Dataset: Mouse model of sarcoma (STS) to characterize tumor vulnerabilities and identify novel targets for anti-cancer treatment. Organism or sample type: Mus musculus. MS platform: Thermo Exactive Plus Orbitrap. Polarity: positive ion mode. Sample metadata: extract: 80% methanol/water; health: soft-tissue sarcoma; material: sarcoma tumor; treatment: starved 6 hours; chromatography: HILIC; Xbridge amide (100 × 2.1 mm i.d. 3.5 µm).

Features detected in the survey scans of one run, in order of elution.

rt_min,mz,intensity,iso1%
10.65,229.104,6.0e4,-
10.65,204.123,4.8e4,-
10.65,245.081,4.1e4,-
10.65,133.074,3.6e4,-
10.65,279.687,3.3e4,-
10.65,225.053,2.9e4,-
10.65,244.141,2.3e4,-
10.67,300.690,3.6e5,30
10.67,130.050,3.3e4,-
10.70,189.152,5.5e4,-
10.70,188.176,4.7e4,-
10.70,118.082,3.1e4,-
10.72,189.135,3.6e5,7
10.72,158.093,3.3e5,6
10.72,114.066,3.0e5,-
10.72,130.098,2.9e5,7
10.72,184.074,1.9e5,6
10.72,213.075,8.8e4,-
10.72,90.055,7.1e4,-
10.72,347.143,3.3e4,-
10.72,179.091,3.3e4,-
10.72,291.703,2.3e4,-
10.74,325.161,4.1e5,13
10.74,176.117,3.9e5,6
10.74,197.101,2.2e5,7
10.74,347.229,1.6e5,19
10.74,70.065,5.0e4,-
10.74,487.214,4.8e4,-
10.74,157.109,4.3e4,-
10.77,155.975,5.4e4,-
10.77,199.132,4.5e4,-
10.77,292.198,4.2e4,-
10.77,243.176,3.2e4,-
10.77,235.057,2.9e4,-
10.79,175.129,1.6e5,-
10.79,151.626,1.2e5,15
10.79,219.083,8.2e4,-
10.79,175.131,5.6e4,-
10.79,147.077,4.1e4,-
10.79,165.114,3.5e4,-
10.79,175.134,3.1e4,-
10.79,129.074,2.5e4,-
10.79,357.226,2.4e4,-
10.79,257.110,2.3e4,-
10.84,175.126,1.4e5,-
10.99,118.082,3.4e4,-
11.04,298.188,1.3e5,13
11.19,206.152,1.4e5,29
11.29,143.036,3.8e5,-
11.40,143.036,4.0e5,-
11.74,114.066,1.9e5,-
11.84,114.066,2.1e5,-
11.84,142.134,1.0e5,-
11.90,118.082,3.3e4,-
12.13,143.036,4.4e5,-
12.29,143.036,4.3e5,-
